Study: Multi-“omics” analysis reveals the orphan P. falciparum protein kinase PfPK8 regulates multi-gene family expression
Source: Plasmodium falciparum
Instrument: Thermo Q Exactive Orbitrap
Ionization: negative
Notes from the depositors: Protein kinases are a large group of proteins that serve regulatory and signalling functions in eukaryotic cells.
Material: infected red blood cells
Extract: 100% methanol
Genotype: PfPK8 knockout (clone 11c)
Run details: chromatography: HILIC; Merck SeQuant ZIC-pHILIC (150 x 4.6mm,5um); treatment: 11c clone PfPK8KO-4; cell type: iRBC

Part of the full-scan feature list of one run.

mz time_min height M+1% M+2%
432.816 26.66 1.5e5 - -
366.844 26.66 1.3e5 - -
472.807 26.66 6.2e4 - -
326.851 26.68 1.9e5 - -
112.992 26.68 1.2e5 - -
448.790 26.68 1.2e5 - -
532.768 26.68 6.0e4 - -
260.880 26.70 2.7e5 - -
342.825 26.70 1.7e5 - -
382.818 26.70 9.4e4 - -
464.763 26.70 8.9e4 - -
548.743 26.70 5.7e4 - -
304.870 26.70 5.1e4 - -
88.040 26.70 5.0e4 - -
156.952 26.72 1.4e5 - -
398.792 26.72 9.3e4 - -
564.717 26.72 5.6e4 - -
442.780 26.72 5.3e4 - -
200.942 26.73 1.9e5 - -
480.738 26.73 8.6e4 - -
580.691 26.73 5.6e4 - -
320.844 26.75 1.5e5 - -
420.801 26.75 1.1e5 - -
360.798 26.75 7.0e4 - -
496.711 26.77 1.3e5 - -
520.758 26.77 5.8e4 - -
596.666 26.79 7.8e4 - -
658.668 26.79 6.7e4 - -
696.624 26.79 6.2e4 - -
558.711 26.79 6.2e4 49 47
634.624 26.79 5.5e4 - -
734.579 26.79 4.7e4 - -
138.941 26.81 4.3e5 - -
112.977 26.81 1.4e5 - -
160.935 26.81 1.3e5 - -
458.756 26.81 8.5e4 - -
140.940 26.81 4.9e4 - -
222.885 26.84 1.1e5 - -
160.926 26.84 4.8e4 - -
182.931 26.86 2.3e5 - -
625.663 26.87 8.6e4 - -
200.921 26.87 6.8e4 - -
624.665 26.87 6.2e4 - -
694.621 26.87 5.0e4 - -
276.854 26.89 2.7e5 - -
218.913 26.89 1.8e5 - -
172.917 26.89 9.2e4 - -
555.708 26.89 8.7e4 - -
776.597 26.89 7.9e4 - -
890.466 26.89 5.7e4 - -
526.707 26.89 5.5e4 - -
282.867 26.89 5.4e4 - -
655.666 26.89 4.9e4 - -
278.852 26.90 7.2e4 - -
238.877 26.90 7.1e4 - -
375.777 26.90 6.9e4 - -
737.645 26.90 5.5e4 - -
154.900 26.90 5.4e4 - -
475.731 26.90 5.1e4 - -
294.826 26.92 4.3e5 - -
116.948 26.92 3.3e5 - -
574.686 26.92 2.7e5 - -
358.799 26.92 2.3e5 - -
576.684 26.92 1.3e5 - -
236.829 26.92 1.0e5 - -
414.766 26.92 1.0e5 - -
774.599 26.92 8.7e4 - -
440.771 26.92 7.4e4 - -
605.686 26.92 7.1e4 - -
434.736 26.92 5.2e4 - -
172.926 26.94 4.3e5 - -
116.968 26.94 4.0e5 - -
116.953 26.94 3.7e5 - -
674.643 26.94 2.9e5 - -
612.642 26.94 2.6e5 18 52
139.976 26.94 2.5e5 - -
676.640 26.94 2.2e5 17 21
476.727 26.94 2.1e5 - -
360.862 26.94 1.7e5 - -
130.975 26.94 1.5e5 - -
95.985 26.94 1.3e5 - -
714.597 26.94 1.1e5 - -
378.770 26.94 8.4e4 - -
752.552 26.94 7.9e4 - -
606.686 26.94 6.6e4 - -
852.510 26.94 6.5e4 - -
698.687 26.94 6.5e4 - -
117.019 26.94 5.0e4 - -
512.685 26.96 4.4e5 10 49
636.687 26.96 2.9e5 21 50
432.738 26.96 2.1e5 - -
400.816 26.96 1.9e5 - -
498.774 26.96 1.8e5 - -
240.857 26.96 1.6e5 - -
98.949 26.96 1.3e5 - -
320.823 26.96 1.3e5 - -
736.644 26.96 1.2e5 - -
392.784 26.96 1.2e5 - -
598.733 26.96 1.2e5 - -
256.870 26.96 1.2e5 - -
340.814 26.96 1.0e5 - -
568.652 26.96 8.7e4 - -
114.056 26.96 8.6e4 - -
102.963 26.96 7.4e4 - -
506.730 26.96 6.9e4 - -
836.601 26.96 6.7e4 - -
500.773 26.96 6.3e4 - -
656.664 26.96 5.8e4 66 -
587.709 26.96 5.7e4 - -
570.651 26.96 5.4e4 - -
725.621 26.96 5.0e4 - -
474.729 26.97 4.6e5 - -
160.964 26.97 2.7e5 - -
525.707 26.97 1.1e5 - -
812.555 26.97 1.1e5 - -
524.708 26.97 9.6e4 - -
914.510 26.97 6.5e4 - -
516.683 26.97 5.6e4 - -
540.728 26.97 5.0e4 - -
296.824 26.97 4.9e4 - -
146.953 26.97 4.8e4 - -
161.953 26.99 3.9e5 - -
160.935 26.99 3.4e5 - -
182.910 26.99 2.4e5 - -
162.954 26.99 1.9e5 - -
160.967 26.99 1.9e5 - -
242.895 26.99 1.4e5 - -
650.597 26.99 1.3e5 - -
134.970 26.99 1.1e5 - -
236.893 26.99 1.1e5 - -
156.939 26.99 1.0e5 - -
154.903 26.99 9.9e4 - -
675.642 26.99 9.8e4 - -
198.886 26.99 8.5e4 - -
738.642 26.99 8.2e4 - -
160.927 26.99 8.2e4 - -
244.911 26.99 6.9e4 - -
643.643 26.99 6.3e4 - -
261.909 26.99 6.3e4 - -
888.467 26.99 6.1e4 - -
154.933 26.99 5.8e4 - -
486.752 26.99 5.3e4 - -
394.782 26.99 5.2e4 - -
184.908 26.99 5.1e4 - -
160.932 27.00 1.7e5 - -
112.993 27.00 1.7e5 - -
712.599 27.00 1.6e5 32 -
652.595 27.00 1.2e5 - -
750.554 27.00 9.4e4 - -
575.686 27.00 9.0e4 - -
814.552 27.00 8.9e4 - -
198.925 27.00 8.2e4 - -
154.929 27.00 8.0e4 - -
850.511 27.00 7.6e4 - -
505.730 27.00 6.8e4 - -
600.729 27.00 5.9e4 - -
594.663 27.00 5.8e4 - -
626.663 27.00 5.0e4 - -
262.903 27.02 1.8e5 - -
174.924 27.02 6.0e4 - -
693.619 27.02 5.1e4 - -
556.707 27.04 1.1e5 - -
876.553 27.04 7.1e4 - -
874.557 27.04 6.0e4 - -
838.599 27.04 5.9e4 - -
212.942 27.04 5.2e4 - -
644.642 27.06 5.2e4 49 -
88.040 27.09 5.0e4 - -
112.994 27.11 2.0e5 - -
112.979 27.11 1.1e5 - -
116.969 27.16 1.0e5 - -
480.737 27.34 5.2e4 - -
342.825 27.40 8.8e4 - -
278.878 27.44 5.3e4 - -
112.977 27.48 1.4e5 - -
260.880 27.49 1.3e5 - -
204.913 27.51 2.5e5 4 -
89.024 27.51 2.0e5 - -
326.851 27.51 6.9e4 - -
238.888 27.51 5.5e4 - -
91.022 27.53 6.3e4 - -
89.024 27.65 2.0e5 - -
156.943 27.65 4.8e4 - -
112.993 27.67 1.5e5 - -
262.904 27.67 5.7e4 - -
90.971 27.69 9.0e4 - -
244.906 27.69 8.8e4 - -
112.977 27.73 1.4e5 - -
140.966 27.73 6.5e4 13 -
140.978 27.74 6.2e4 - -
122.968 27.76 8.1e4 - -
184.968 27.76 7.9e4 - -
222.913 27.76 5.0e4 - -
188.939 27.78 7.2e4 - -
221.082 27.86 2.5e5 16 -
98.967 27.86 7.2e4 - -
164.021 27.87 8.4e4 - -
242.176 27.87 5.4e4 - -
158.127 27.87 4.8e4 - -
236.105 27.89 2.1e5 12 -
